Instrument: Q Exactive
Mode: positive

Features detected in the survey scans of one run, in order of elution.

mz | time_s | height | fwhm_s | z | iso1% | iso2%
144.982 | 65 | 4.9e5 | 50 | - | - | -
122.096 | 74 | 3.9e5 | 11 | - | - | -
182.190 | 74 | 1.0e5 | 65 | 1 | 14 | -
909.545 | 85 | 1.4e5 | 11 | - | - | -
84.507 | 86 | 5.1e5 | 33 | - | - | -
927.424 | 86 | 1.3e5 | 9 | - | - | -
885.547 | 86 | 1.3e5 | 12 | 1 | 79 | -
884.543 | 86 | 1.2e5 | 6 | - | - | -
943.419 | 86 | 1.2e5 | 14 | - | - | -
84.506 | 86 | 1.1e5 | 36 | - | - | -
860.544 | 86 | 8.7e4 | 14 | - | - | -
862.557 | 86 | 7.4e4 | 6 | - | - | -
885.366 | 88 | 4.9e5 | 12 | 1 | 48 | -
812.544 | 88 | 4.3e5 | 14 | 1 | 56 | -
886.405 | 88 | 4.2e5 | 9 | 1 | 59 | -
838.560 | 88 | 4.0e5 | 23 | 1 | 71 | -
788.543 | 88 | 3.4e5 | 14 | 1 | 60 | -
836.543 | 88 | 3.3e5 | 14 | 1 | 56 | -
526.361 | 88 | 3.2e5 | 9 | 2 | 52 | -
902.574 | 88 | 3.2e5 | 12 | 1 | 59 | -
840.573 | 88 | 3.1e5 | 12 | 1 | 64 | -
762.527 | 88 | 2.6e5 | 15 | 1 | 42 | 76
748.524 | 88 | 2.4e5 | 11 | 1 | 52 | -
625.518 | 88 | 2.0e5 | 11 | - | - | -
577.519 | 88 | 1.9e5 | 11 | - | - | -
605.550 | 88 | 1.5e5 | 12 | - | - | -
776.551 | 88 | 1.3e5 | 5 | - | - | -
907.603 | 88 | 1.1e5 | 26 | - | - | -
721.506 | 88 | 1.0e5 | 8 | - | - | -
702.212 | 88 | 1.0e5 | 11 | - | - | -
87.839 | 88 | 8.5e4 | 9 | - | - | -
383.217 | 88 | 8.3e4 | 8 | - | - | -
774.539 | 88 | 7.9e4 | 6 | - | - | -
339.289 | 88 | 7.8e4 | 9 | - | - | -
662.571 | 88 | 7.8e4 | 8 | - | - | -
820.620 | 89 | 4.1e5 | 18 | - | - | -
716.521 | 89 | 3.4e5 | 15 | 1 | 42 | -
441.788 | 89 | 3.0e5 | 12 | 2 | 64 | -
87.175 | 89 | 2.7e5 | 6 | - | - | -
85.398 | 89 | 2.6e5 | 9 | - | - | -
85.394 | 89 | 2.1e5 | 18 | - | - | -
880.585 | 89 | 2.0e5 | 12 | - | - | -
779.540 | 89 | 1.6e5 | 20 | - | - | -
674.285 | 89 | 1.4e5 | 12 | - | - | -
825.618 | 89 | 1.4e5 | 32 | 1 | 56 | -
690.506 | 89 | 1.3e5 | 23 | - | - | -
294.861 | 89 | 1.2e5 | 18 | - | - | -
828.551 | 89 | 1.2e5 | 20 | - | - | -
82.955 | 89 | 1.2e5 | 8 | - | - | -
878.567 | 89 | 1.2e5 | 17 | - | - | -
86.727 | 89 | 1.1e5 | 6 | - | - | -
603.535 | 89 | 1.1e5 | 6 | - | - | -
520.509 | 89 | 1.1e5 | 12 | - | - | -
85.170 | 89 | 1.1e5 | 20 | - | - | -
637.304 | 89 | 1.1e5 | 17 | - | - | -
714.542 | 89 | 1.0e5 | 12 | - | - | -
83.617 | 89 | 1.0e5 | 29 | - | - | -
695.357 | 89 | 1.0e5 | 11 | - | - | -
824.578 | 89 | 1.0e5 | 8 | - | - | -
80.502 | 89 | 9.3e4 | 27 | - | - | -
660.556 | 89 | 9.1e4 | 9 | - | - | -
71.084 | 89 | 7.5e4 | 17 | - | - | -
740.522 | 91 | 5.2e5 | 26 | 1 | 58 | -
654.331 | 91 | 4.9e5 | 9 | 1 | 33 | -
774.635 | 91 | 4.8e5 | 20 | 1 | 42 | -
89.953 | 91 | 4.6e5 | 18 | - | - | -
351.243 | 91 | 4.4e5 | 12 | 3 | 76 | -
90.177 | 91 | 4.3e5 | 18 | - | - | -
87.623 | 91 | 4.1e5 | 8 | - | - | -
804.552 | 91 | 4.1e5 | 23 | 1 | 76 | -
87.063 | 91 | 3.8e5 | 18 | - | - | -
190.050 | 91 | 3.6e5 | 17 | - | - | -
742.537 | 91 | 3.4e5 | 18 | 1 | 51 | -
801.618 | 91 | 3.3e5 | 9 | 1 | 45 | -
778.573 | 91 | 3.1e5 | 27 | 1 | 57 | -
663.453 | 91 | 3.1e5 | 14 | 1 | 49 | -
818.604 | 91 | 2.8e5 | 18 | 1 | 59 | -
864.645 | 91 | 2.8e5 | 15 | 1 | 47 | -
738.542 | 91 | 2.7e5 | 12 | 1 | 54 | -
538.520 | 91 | 2.3e5 | 21 | 1 | 46 | -
88.288 | 91 | 2.3e5 | 15 | - | - | -
764.556 | 91 | 2.1e5 | 15 | - | - | -
882.600 | 91 | 1.9e5 | 12 | 1 | 60 | -
87.398 | 91 | 1.8e5 | 41 | - | - | -
92.956 | 91 | 1.7e5 | 11 | - | - | -
89.618 | 91 | 1.7e5 | 15 | - | - | -
89.840 | 91 | 1.6e5 | 27 | - | - | -
92.732 | 91 | 1.6e5 | 14 | - | - | -
92.508 | 91 | 1.6e5 | 15 | - | - | -
884.613 | 91 | 1.6e5 | 14 | 1 | 62 | -
167.034 | 91 | 1.5e5 | 18 | - | - | -
88.512 | 91 | 1.5e5 | 14 | - | - | -
846.599 | 91 | 1.5e5 | 8 | - | - | -
263.684 | 91 | 1.3e5 | 11 | - | - | -
371.100 | 91 | 1.3e5 | 8 | - | - | -
628.194 | 91 | 1.3e5 | 9 | - | - | -
85.842 | 91 | 1.2e5 | 18 | - | - | -
554.176 | 91 | 1.1e5 | 17 | - | - | -
684.202 | 91 | 1.1e5 | 17 | - | - | -
888.645 | 91 | 1.1e5 | 15 | - | - | -
685.201 | 91 | 9.7e4 | 6 | - | - | -
82.727 | 91 | 9.7e4 | 26 | - | - | -
85.505 | 91 | 9.6e4 | 23 | - | - | -
92.620 | 91 | 9.5e4 | 15 | - | - | -
800.577 | 91 | 9.4e4 | 15 | - | - | -
752.521 | 91 | 9.2e4 | 26 | - | - | -
93.068 | 91 | 9.1e4 | 12 | - | - | -
463.130 | 91 | 9.0e4 | 11 | - | - | -
816.583 | 91 | 8.9e4 | 20 | - | - | -
88.064 | 91 | 8.4e4 | 18 | - | - | -
92.284 | 91 | 8.1e4 | 17 | - | - | -
100.509 | 91 | 7.3e4 | 14 | - | - | -
82.731 | 91 | 7.2e4 | 18 | - | - | -
95.399 | 91 | 6.9e4 | 11 | - | - | -
83.066 | 91 | 6.5e4 | 8 | - | - | -
782.598 | 92 | 4.6e5 | 26 | - | - | -
279.159 | 92 | 4.5e5 | 20 | - | - | -
678.505 | 92 | 4.2e5 | 18 | 1 | 39 | -
822.635 | 92 | 3.9e5 | 12 | 1 | 50 | -
906.598 | 92 | 3.8e5 | 14 | - | - | -
78.174 | 92 | 3.7e5 | 8 | - | - | -
81.505 | 92 | 3.6e5 | 18 | - | - | -
822.599 | 92 | 3.6e5 | 20 | 1 | 59 | -
84.396 | 92 | 3.2e5 | 9 | - | - | -
690.541 | 92 | 3.1e5 | 15 | 1 | 47 | -
680.478 | 92 | 2.6e5 | 17 | 1 | 34 | -
700.571 | 92 | 2.6e5 | 17 | - | - | -
824.651 | 92 | 2.3e5 | 17 | 1 | 61 | -
740.557 | 92 | 2.2e5 | 27 | 1 | 53 | -
87.734 | 92 | 2.2e5 | 18 | - | - | -
184.069 | 92 | 2.1e5 | 33 | - | - | -
820.582 | 92 | 2.0e5 | 20 | 1 | 66 | -
730.572 | 92 | 1.9e5 | 12 | - | - | -
78.503 | 92 | 1.8e5 | 17 | - | - | -
785.651 | 92 | 1.7e5 | 39 | - | - | -
78.285 | 92 | 1.6e5 | 6 | - | - | -
87.286 | 92 | 1.5e5 | 11 | - | - | -
743.576 | 92 | 1.3e5 | 17 | - | - | -
886.627 | 92 | 1.2e5 | 20 | 1 | 62 | -
71.085 | 92 | 1.2e5 | 21 | - | - | -
86.950 | 92 | 1.2e5 | 33 | - | - | -
415.211 | 92 | 1.2e5 | 53 | - | - | -
81.170 | 92 | 1.2e5 | 18 | - | - | -
738.507 | 92 | 1.1e5 | 20 | - | - | -
87.509 | 92 | 1.1e5 | 33 | - | - | -
89.729 | 92 | 1.0e5 | 17 | - | - | -
406.785 | 92 | 1.0e5 | 21 | - | - | -
84.060 | 92 | 9.4e4 | 18 | - | - | -
480.157 | 92 | 8.6e4 | 11 | - | - | -
88.624 | 92 | 8.6e4 | 18 | - | - | -
86.066 | 92 | 8.1e4 | 15 | - | - | -
223.063 | 92 | 8.1e4 | 12 | - | - | -
95.175 | 92 | 8.0e4 | 9 | - | - | -
90.289 | 92 | 7.8e4 | 14 | - | - | -
190.144 | 92 | 7.8e4 | 17 | - | - | -
78.614 | 92 | 7.7e4 | 8 | - | - | -
890.659 | 92 | 7.5e4 | 29 | - | - | -
92.844 | 92 | 7.4e4 | 17 | - | - | -
813.682 | 94 | 5.2e5 | 48 | - | - | -
778.536 | 94 | 2.4e5 | 18 | - | - | -
706.584 | 94 | 2.1e5 | 33 | - | - | -
84.731 | 94 | 2.0e5 | 18 | - | - | -
712.526 | 94 | 2.0e5 | 15 | - | - | -
760.525 | 94 | 1.5e5 | 12 | - | - | -
722.510 | 94 | 1.5e5 | 18 | - | - | -
81.618 | 94 | 1.5e5 | 17 | - | - | -
380.331 | 94 | 1.4e5 | 27 | - | - | -
312.325 | 94 | 1.3e5 | 14 | - | - | -
755.574 | 94 | 1.2e5 | 24 | 1 | 71 | -
664.527 | 94 | 1.1e5 | 27 | - | - | -
123.092 | 94 | 1.1e5 | 24 | - | - | -
728.556 | 94 | 9.6e4 | 39 | - | - | -
818.568 | 94 | 9.2e4 | 17 | - | - | -
78.279 | 94 | 8.6e4 | 14 | - | - | -
688.524 | 94 | 8.6e4 | 11 | - | - | -
81.504 | 94 | 7.8e4 | 21 | - | - | -
720.551 | 95 | 5.0e5 | 20 | 1 | 42 | -
78.174 | 95 | 4.8e5 | 27 | - | - | -
800.614 | 95 | 4.5e5 | 21 | - | - | -
692.557 | 95 | 4.1e5 | 21 | 1 | 51 | -
771.605 | 95 | 3.3e5 | 24 | - | - | -
776.579 | 95 | 3.3e5 | 18 | 1 | 55 | -
300.198 | 95 | 3.0e5 | 20 | - | - | -
731.605 | 95 | 2.9e5 | 35 | - | - | -
824.614 | 95 | 2.7e5 | 20 | - | - | -
811.667 | 95 | 2.6e5 | 38 | - | - | -
125.000 | 95 | 2.6e5 | 21 | - | - | -
728.521 | 95 | 2.4e5 | 23 | 1 | 61 | -
392.254 | 95 | 2.0e5 | 14 | - | - | -
821.624 | 95 | 2.0e5 | 21 | - | - | -
82.951 | 95 | 1.8e5 | 21 | - | - | -
799.602 | 95 | 1.8e5 | 26 | - | - | -
477.380 | 95 | 1.7e5 | 33 | - | - | -
717.590 | 95 | 1.5e5 | 21 | - | - | -
692.521 | 95 | 1.5e5 | 12 | - | - | -
749.620 | 95 | 1.4e5 | 33 | - | - | -
79.840 | 95 | 1.3e5 | 14 | - | - | -
842.661 | 95 | 1.2e5 | 14 | - | - | -
387.192 | 95 | 1.1e5 | 33 | - | - | -
432.238 | 95 | 1.0e5 | 50 | - | - | -
702.506 | 95 | 9.3e4 | 9 | 1 | 68 | -
471.306 | 95 | 7.8e4 | 18 | - | - | -
399.250 | 97 | 3.2e5 | 18 | - | - | -
689.557 | 97 | 2.8e5 | 27 | - | - | -
275.112 | 97 | 2.0e5 | 17 | - | - | -
477.084 | 97 | 1.7e5 | 15 | - | - | -
463.364 | 97 | 1.6e5 | 27 | - | - | -
760.641 | 97 | 1.5e5 | 15 | - | - | -
393.259 | 97 | 1.2e5 | 18 | - | - | -
684.494 | 97 | 9.3e4 | 12 | - | - | -
814.685 | 98 | 2.6e5 | 52 | - | - | -
742.573 | 98 | 2.6e5 | 20 | - | - | -
676.453 | 98 | 1.5e5 | 17 | - | - | -
343.188 | 98 | 7.9e4 | 24 | - | - | -
675.542 | 100 | 4.6e5 | 27 | 1 | 50 | -
362.759 | 100 | 2.4e5 | 24 | 2 | 59 | -
572.334 | 100 | 1.5e5 | 32 | - | - | -
765.560 | 100 | 1.3e5 | 17 | - | - | -
300.700 | 100 | 1.1e5 | 18 | - | - | -
460.203 | 100 | 1.1e5 | 35 | - | - | -
622.406 | 100 | 1.0e5 | 20 | - | - | -
550.351 | 100 | 9.4e4 | 18 | - | - | -
400.243 | 100 | 9.4e4 | 76 | - | - | -
608.390 | 100 | 7.4e4 | 27 | - | - | -
806.606 | 100 | 7.2e4 | 23 | - | - | -
482.324 | 100 | 5.6e4 | 15 | - | - | -
395.292 | 101 | 3.2e5 | 21 | - | - | -
485.358 | 101 | 2.0e5 | 30 | 1 | 39 | -
163.075 | 101 | 1.8e5 | 35 | - | - | -
466.175 | 101 | 1.8e5 | 15 | - | - | -
729.590 | 101 | 1.5e5 | 18 | - | - | -
650.438 | 101 | 1.3e5 | 24 | - | - | -
812.673 | 101 | 1.2e5 | 24 | - | - | -
101.060 | 101 | 1.2e5 | 61 | - | - | -
409.280 | 101 | 1.0e5 | 29 | - | - | -
530.288 | 103 | 3.3e5 | 30 | - | - | -
863.628 | 103 | 3.1e5 | 36 | - | - | -
522.356 | 103 | 2.7e5 | 30 | 1 | 30 | -
239.128 | 103 | 1.2e5 | 26 | - | - | -
818.639 | 103 | 7.3e4 | 11 | - | - | -
331.002 | 103 | 7.1e4 | 80 | - | - | -
296.131 | 104 | 2.5e5 | 41 | - | - | -
84.396 | 104 | 2.1e5 | 20 | - | - | -
244.185 | 104 | 1.5e5 | 12 | - | - | -
207.159 | 104 | 1.1e5 | 29 | - | - | -
192.138 | 104 | 1.1e5 | 39 | - | - | -
235.154 | 104 | 8.5e4 | 14 | - | - | -
155.107 | 104 | 7.6e4 | 47 | - | - | -
132.066 | 106 | 5.9e4 | 15 | - | - | -
90.177 | 108 | 1.7e5 | 20 | - | - | -
497.343 | 108 | 1.3e5 | 33 | - | - | -
358.367 | 108 | 1.2e5 | 41 | - | - | -
87.735 | 108 | 1.1e5 | 27 | - | - | -
85.394 | 108 | 1.1e5 | 27 | - | - | -
78.503 | 108 | 8.3e4 | 24 | - | - | -
453.369 | 108 | 5.1e4 | 24 | - | - | -
238.092 | 111 | 3.6e5 | 24 | - | - | -
525.375 | 111 | 2.7e5 | 29 | - | - | -
476.306 | 111 | 8.8e4 | 27 | - | - | -
88.289 | 111 | 8.7e4 | 17 | - | - | -
413.266 | 111 | 6.6e4 | 12 | - | - | -
605.550 | 111 | 5.9e4 | 15 | - | - | -
242.175 | 112 | 1.3e5 | 36 | - | - | -
82.951 | 112 | 8.7e4 | 18 | - | - | -
312.114 | 112 | 7.0e4 | 35 | - | - | -
211.169 | 112 | 6.3e4 | 27 | - | - | -
87.063 | 114 | 1.4e5 | 6 | - | - | -
277.200 | 114 | 7.8e4 | 67 | - | - | -
496.340 | 115 | 4.3e5 | 35 | - | - | -
87.623 | 115 | 2.2e5 | 24 | - | - | -
787.664 | 115 | 1.2e5 | 26 | - | - | -
208.154 | 115 | 8.1e4 | 38 | - | - | -
648.628 | 115 | 8.1e4 | 24 | - | - | -
189.113 | 115 | 5.9e4 | 26 | - | - | -
252.188 | 115 | 5.8e4 | 26 | - | - | -
280.136 | 117 | 2.0e5 | 46 | - | - | -
194.085 | 117 | 1.0e5 | 70 | - | - | -
220.133 | 118 | 6.6e4 | 29 | - | - | -
749.528 | 118 | 5.2e4 | 11 | - | - | -
217.107 | 120 | 1.4e5 | 39 | - | - | -
815.694 | 120 | 1.3e5 | 53 | 1 | 48 | -
539.522 | 120 | 6.1e4 | 14 | - | - | -
842.660 | 120 | 6.1e4 | 21 | - | - | -
258.206 | 120 | 5.5e4 | 12 | - | - | -
177.074 | 121 | 8.0e4 | 35 | - | - | -
473.264 | 121 | 7.6e4 | 67 | - | - | -
733.586 | 121 | 5.0e4 | 15 | - | - | -
251.185 | 123 | 3.7e5 | 52 | - | - | -
393.159 | 123 | 3.1e5 | 32 | 1 | 19 | -
352.132 | 123 | 1.9e5 | 33 | - | - | -
302.243 | 123 | 1.5e5 | 21 | - | - | -
163.133 | 123 | 1.2e5 | 34 | - | - | -
229.199 | 123 | 1.0e5 | 44 | - | - | -
231.124 | 123 | 8.8e4 | 58 | - | - | -
438.378 | 123 | 8.1e4 | 23 | - | - | -
208.170 | 123 | 6.6e4 | 21 | - | - | -
254.211 | 123 | 6.1e4 | 18 | - | - | -
501.175 | 123 | 5.6e4 | 8 | - | - | -
115.050 | 123 | 5.0e4 | 9 | - | - | -
139.112 | 123 | 4.9e4 | 15 | - | - | -
231.143 | 124 | 6.3e4 | 29 | - | - | -
205.086 | 124 | 5.1e4 | 24 | - | - | -
91.054 | 126 | 7.7e4 | 46 | - | - | -
90.091 | 126 | 7.4e4 | 74 | - | - | -
324.165 | 126 | 5.5e4 | 14 | - | - | -
149.060 | 126 | 4.9e4 | 24 | - | - | -
357.087 | 127 | 1.9e5 | 35 | - | - | -
198.185 | 127 | 1.3e5 | 33 | - | - | -
309.126 | 127 | 1.1e5 | 30 | - | - | -
180.102 | 127 | 9.4e4 | 43 | - | - | -
216.196 | 127 | 8.8e4 | 35 | - | - | -
243.206 | 129 | 1.9e5 | 24 | - | - | -
156.138 | 129 | 6.5e4 | 53 | - | - | -
343.295 | 129 | 6.2e4 | 27 | - | - | -
310.111 | 129 | 5.4e4 | 8 | - | - | -
146.118 | 129 | 4.9e4 | 9 | - | - | -
451.124 | 130 | 1.7e5 | 59 | - | - | -
237.169 | 130 | 1.4e5 | 53 | - | - | -
432.280 | 130 | 8.6e4 | 29 | - | - | -
219.050 | 130 | 7.2e4 | 27 | - | - | -
223.117 | 130 | 6.5e4 | 11 | - | - | -
183.102 | 130 | 6.3e4 | 40 | - | - | -
223.154 | 130 | 5.8e4 | 12 | - | - | -
383.217 | 130 | 5.7e4 | 52 | - | - | -
300.289 | 130 | 4.8e4 | 20 | - | - | -
484.146 | 132 | 2.4e5 | 35 | - | - | -
193.143 | 132 | 1.7e5 | 30 | - | - | -
517.168 | 132 | 1.4e5 | 14 | - | - | -
344.227 | 132 | 1.4e5 | 27 | - | - | -
388.253 | 132 | 1.0e5 | 32 | - | - | -
247.088 | 132 | 9.2e4 | 14 | - | - | -
123.080 | 132 | 8.3e4 | 41 | - | - | -
599.221 | 132 | 8.1e4 | 27 | - | - | -
240.143 | 132 | 8.0e4 | 64 | - | - | -
469.120 | 132 | 7.9e4 | 55 | - | - | -
225.196 | 132 | 7.2e4 | 21 | - | - | -
537.166 | 132 | 6.4e4 | 52 | - | - | -
483.149 | 132 | 6.1e4 | 26 | - | - | -
193.134 | 132 | 4.9e4 | 34 | - | - | -
157.135 | 133 | 5.0e5 | 20 | - | - | -
257.076 | 133 | 2.6e5 | 17 | - | - | -
212.164 | 133 | 2.3e5 | 24 | - | - | -
467.119 | 133 | 1.5e5 | 59 | - | - | -
230.175 | 133 | 1.3e5 | 23 | - | - | -
184.133 | 133 | 9.4e4 | 44 | - | - | -
148.061 | 133 | 9.3e4 | 20 | - | - | -
583.226 | 133 | 9.0e4 | 38 | - | - | -
128.071 | 133 | 6.3e4 | 11 | - | - | -
489.102 | 133 | 5.8e4 | 15 | - | - | -
219.113 | 133 | 5.4e4 | 12 | - | - | -
202.071 | 135 | 1.0e5 | 35 | - | - | -
221.170 | 136 | 1.7e5 | 31 | - | - | -
499.145 | 136 | 1.7e5 | 17 | - | - | -
283.175 | 136 | 8.4e4 | 27 | - | - | -
183.076 | 136 | 6.8e4 | 30 | - | - | -
175.123 | 136 | 6.1e4 | 47 | - | - | -
158.118 | 136 | 5.1e4 | 18 | - | - | -
523.205 | 138 | 2.9e5 | 18 | 1 | 19 | -
428.084 | 138 | 1.9e5 | 15 | - | - | -
302.196 | 138 | 1.7e5 | 18 | - | - | -
510.162 | 138 | 1.3e5 | 20 | - | - | -
505.097 | 138 | 1.3e5 | 34 | - | - | -
539.201 | 138 | 1.1e5 | 15 | - | - | -
276.071 | 138 | 1.1e5 | 15 | - | - | -
369.351 | 138 | 1.0e5 | 62 | - | - | -
473.070 | 138 | 7.7e4 | 18 | - | - | -
456.150 | 138 | 6.9e4 | 29 | - | - | -
541.169 | 138 | 5.8e4 | 20 | - | - | -
218.066 | 138 | 5.4e4 | 38 | - | - | -
186.112 | 138 | 4.8e4 | 27 | - | - | -
215.055 | 139 | 1.4e5 | 21 | - | - | -
198.149 | 139 | 1.4e5 | 31 | - | - | -
451.062 | 139 | 1.3e5 | 15 | - | - | -
197.044 | 139 | 1.3e5 | 20 | - | - | -
444.079 | 139 | 1.0e5 | 18 | - | - | -
467.058 | 139 | 6.9e4 | 32 | - | - | -
522.210 | 139 | 6.8e4 | 14 | - | - | -
464.155 | 139 | 5.6e4 | 12 | - | - | -
439.124 | 141 | 5.5e5 | 18 | - | - | -
192.159 | 141 | 3.9e5 | 21 | - | - | -
445.075 | 141 | 3.7e5 | 20 | 1 | 20 | -
457.147 | 141 | 2.2e5 | 18 | 1 | 24 | -
445.055 | 141 | 8.7e4 | 15 | - | - | -
243.047 | 141 | 7.5e4 | 18 | - | - | -
526.159 | 141 | 6.5e4 | 21 | - | - | -
244.081 | 143 | 2.7e5 | 20 | - | - | -
256.175 | 143 | 2.5e5 | 27 | - | - | -
465.152 | 143 | 2.3e5 | 15 | 1 | 23 | -
196.097 | 143 | 9.9e4 | 33 | - | - | -
220.081 | 143 | 9.7e4 | 56 | - | - | -
462.102 | 143 | 6.4e4 | 9 | - | - | -
228.123 | 143 | 5.8e4 | 38 | - | - | -
603.242 | 143 | 5.4e4 | 17 | - | - | -
254.087 | 144 | 3.3e5 | 24 | - | - | -
588.194 | 144 | 7.0e4 | 38 | - | - | -
143.034 | 144 | 6.1e4 | 44 | - | - | -
216.159 | 144 | 5.6e4 | 30 | - | - | -
441.332 | 144 | 4.9e4 | 29 | - | - | -
212.149 | 146 | 2.5e5 | 20 | - | - | -
114.091 | 146 | 1.9e5 | 36 | - | - | -
